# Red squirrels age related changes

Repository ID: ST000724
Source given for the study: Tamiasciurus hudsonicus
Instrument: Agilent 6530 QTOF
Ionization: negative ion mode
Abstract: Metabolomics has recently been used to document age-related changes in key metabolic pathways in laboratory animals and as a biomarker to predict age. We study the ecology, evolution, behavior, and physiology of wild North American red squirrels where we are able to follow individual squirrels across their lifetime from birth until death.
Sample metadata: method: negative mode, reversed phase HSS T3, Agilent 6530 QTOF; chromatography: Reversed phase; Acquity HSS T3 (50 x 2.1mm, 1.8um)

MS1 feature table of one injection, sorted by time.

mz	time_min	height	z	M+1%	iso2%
581.462	24.70	1.4e3	-	-	-
842.558	24.71	5.6e3	1	79	60
878.585	24.71	5.6e3	1	65	-
559.472	24.71	3.8e3	1	39	-
561.489	24.71	3.5e3	1	43	-
483.275	24.71	2.4e3	1	39	-
715.525	24.71	2.2e3	-	-	-
763.555	24.71	2.0e3	-	-	-
393.167	24.71	1.6e3	-	-	-
303.232	24.71	1.5e3	-	-	-
311.170	24.71	1.4e3	-	-	-
518.290	24.72	4.5e3	1	35	14
327.186	24.72	4.4e3	1	23	-
860.422	24.72	2.8e3	-	-	-
134.865	24.72	2.6e3	-	-	-
868.448	24.72	2.6e3	1	46	-
566.274	24.72	2.4e3	-	-	-
862.416	24.72	2.1e3	-	-	-
136.895	24.72	2.0e3	-	-	-
225.062	24.72	1.7e3	-	-	-
752.527	24.72	1.1e4	1	53	-
574.498	24.72	1.0e4	1	41	43
840.575	24.72	1.0e4	1	53	-
339.200	24.72	6.3e3	-	-	-
822.444	24.72	3.5e3	1	58	-
128.950	24.72	3.0e3	-	-	-
769.541	24.72	2.6e3	-	-	-
906.602	24.72	2.5e3	1	71	-
134.893	24.73	5.6e3	1	16	35
504.252	24.73	4.5e3	1	49	49
98.939	24.73	2.7e3	-	-	-
552.271	24.73	2.1e3	1	37	50
131.046	24.73	2.0e3	-	-	-
633.475	24.73	2.0e3	1	47	-
690.507	24.73	1.5e3	-	-	-
623.444	24.73	1.5e3	1	44	-
770.538	24.74	2.4e3	1	59	-
556.221	24.74	1.4e3	-	-	-
851.624	24.75	2.1e3	-	-	-
118.925	24.75	2.0e3	-	-	-
628.552	24.75	2.0e3	-	-	-
846.551	24.76	5.8e3	1	52	23
776.560	24.76	4.0e3	-	-	-
132.868	24.77	2.2e3	-	-	-
914.535	24.77	1.7e3	-	-	-
766.516	24.77	4.3e3	-	-	-
159.947	24.77	1.9e3	-	-	-
884.561	24.79	4.4e3	-	-	-
806.550	24.79	2.7e3	1	60	57
844.560	24.80	3.7e3	1	48	-
248.961	24.80	2.6e3	-	-	-
922.574	24.81	4.9e3	1	53	22
381.375	24.82	2.6e3	1	29	-
163.898	24.82	2.3e3	-	-	-
904.572	24.82	2.3e3	1	57	22
119.908	24.82	2.1e3	-	-	-
836.581	24.82	1.0e4	1	59	17
880.572	24.82	6.8e3	-	-	-
596.527	24.82	2.5e3	1	40	-
362.947	24.82	1.9e3	-	-	-
948.557	24.82	1.6e3	1	65	31
869.601	24.83	2.3e3	-	-	-
870.568	24.83	2.2e3	-	-	-
802.601	24.84	1.0e4	-	-	-
231.932	24.84	2.0e3	-	-	-
857.536	24.85	2.1e3	-	-	-
792.554	24.86	2.1e3	-	-	-
863.574	24.87	1.5e3	-	-	-
760.529	24.87	5.7e3	1	47	23
896.460	24.87	2.3e3	1	57	57
789.585	24.88	4.0e3	-	-	-
780.552	24.88	1.7e3	-	-	-
788.581	24.89	7.5e3	1	52	-
584.525	24.89	3.1e3	1	44	-
890.523	24.89	2.6e3	1	61	-
744.554	24.90	1.8e3	1	45	-
700.528	24.91	7.7e3	1	48	-
683.489	24.92	2.7e3	1	46	-
367.358	24.92	6.0e3	1	26	-
496.286	24.92	2.1e3	-	-	-
435.346	24.92	2.0e3	1	26	-
798.549	24.93	1.9e3	1	62	-
940.549	24.94	3.5e3	1	52	19
824.582	24.94	1.6e3	1	50	-
934.534	24.94	1.6e3	1	50	-
862.549	24.95	3.1e3	1	53	41
736.529	24.96	6.4e3	1	45	-
777.611	24.96	3.5e3	1	57	-
922.581	24.96	2.0e3	-	-	-
829.586	24.97	2.7e3	-	-	-
827.627	24.97	5.1e3	-	-	-
906.585	24.97	4.8e3	1	56	18
828.593	24.98	5.4e3	-	-	-
102.949	24.98	1.5e3	-	-	-
946.580	24.99	8.3e3	1	51	24
751.547	24.99	6.2e3	1	29	6
868.564	24.99	6.0e3	1	60	54
173.958	24.99	5.2e3	-	-	-
802.561	25.00	1.8e3	1	59	-
609.473	25.00	1.7e3	-	-	-
936.551	25.00	1.6e3	1	66	60
649.460	25.00	1.5e3	1	51	-
173.927	25.01	8.6e3	-	-	-
163.898	25.01	3.1e3	-	-	-
858.532	25.01	2.1e3	1	66	-
599.445	25.01	2.0e3	1	39	40
818.553	25.01	1.4e3	-	-	-
842.591	25.02	3.3e3	1	52	-
203.972	25.02	2.3e3	1	23	-
119.908	25.02	2.6e3	-	-	-
362.946	25.02	2.5e3	1	37	19
134.891	25.02	1.9e3	-	-	-
966.564	25.02	1.7e3	-	-	-
882.591	25.02	1.6e3	-	-	-
816.560	25.02	1.5e3	-	-	-
898.577	25.03	7.2e3	-	-	-
814.595	25.03	7.2e3	1	48	-
789.609	25.03	2.3e3	-	-	-
912.555	25.04	1.9e3	1	59	-
990.564	25.05	2.1e3	1	50	-
726.543	25.07	4.1e3	1	46	15
762.558	25.10	3.5e3	1	54	28
834.532	25.11	4.0e3	1	51	-
914.478	25.12	1.5e3	1	76	-
659.489	25.12	2.1e3	-	-	-
674.512	25.12	1.5e3	1	29	-
770.565	25.13	2.2e3	-	-	-
776.560	25.14	4.5e3	1	51	19
712.529	25.15	5.6e3	1	49	-
750.545	25.17	1.0e4	1	50	-
916.536	25.17	3.4e3	1	62	25
800.624	25.17	2.5e3	1	65	-
810.528	25.18	2.6e3	1	52	-
147.927	25.18	2.0e3	-	-	-
853.644	25.19	6.2e3	-	-	-
844.577	25.19	1.7e3	1	62	-
134.865	25.19	1.6e3	-	-	-
635.488	25.20	4.4e3	1	40	10
625.461	25.20	3.2e3	1	40	43
600.513	25.21	5.4e3	1	42	47
524.318	25.21	1.7e3	1	35	-
960.549	25.21	1.7e3	1	59	-
888.558	25.22	3.7e3	1	48	40
395.389	25.22	3.2e3	1	28	-
826.593	25.22	1.7e3	1	56	-
173.929	25.23	1.1e4	-	-	-
833.580	25.23	3.0e3	-	-	-
922.588	25.23	2.2e3	1	56	-
764.580	25.24	6.6e3	1	47	-
948.592	25.24	4.9e3	1	53	25
966.564	25.24	4.3e3	1	59	23
870.579	25.24	3.4e3	1	51	64
766.556	25.24	2.2e3	-	-	-
793.561	25.24	1.9e3	-	-	-
815.623	25.25	2.0e3	-	-	-
788.581	25.26	8.2e3	1	53	-
231.931	25.26	3.3e3	-	-	-
233.028	25.26	1.7e3	-	-	-
838.597	25.27	4.2e3	1	54	-
983.990	25.27	2.1e3	-	-	-
833.565	25.27	2.0e3	-	-	-
173.955	25.27	5.7e3	-	-	-
808.561	25.27	1.5e3	1	57	-
886.570	25.28	2.8e3	-	-	-
348.949	25.28	2.1e3	1	39	-
818.591	25.29	8.8e3	1	51	-
700.527	25.29	4.7e3	1	46	14
362.946	25.31	3.8e3	-	-	-
207.923	25.32	2.3e3	-	-	-
155.865	25.32	1.8e3	-	-	-
428.187	25.32	1.5e3	-	-	-
864.609	25.32	1.6e3	1	65	-
597.305	25.33	2.3e3	-	-	-
203.972	25.34	2.7e3	-	-	-
862.590	25.34	1.9e3	1	66	-
205.840	25.34	1.7e3	-	-	-
207.836	25.34	1.5e3	-	-	-
352.917	25.34	1.4e3	-	-	-
833.519	25.36	1.8e3	1	60	-
841.632	25.37	4.6e3	1	64	26
842.534	25.37	3.7e3	1	57	-
248.961	25.37	3.1e3	-	-	-
153.869	25.37	2.6e3	-	-	-
277.145	25.37	1.5e3	-	-	-
780.567	25.38	1.9e3	1	51	53
790.596	25.39	1.0e4	1	55	15
916.564	25.39	2.0e3	-	-	-
992.581	25.40	4.3e3	-	-	-
914.566	25.40	3.3e3	-	-	-
925.597	25.41	8.5e3	1	41	12
942.553	25.41	3.3e3	1	58	26
675.475	25.41	3.0e3	1	46	46
685.504	25.42	3.8e3	1	44	-
986.560	25.42	1.7e3	1	59	39
846.579	25.43	1.1e4	1	54	48
768.554	25.43	5.4e3	1	51	20
826.641	25.43	3.7e3	1	65	-
915.571	25.43	2.2e3	-	-	-
883.545	25.43	1.5e3	-	-	-
702.543	25.43	1.4e3	1	43	-
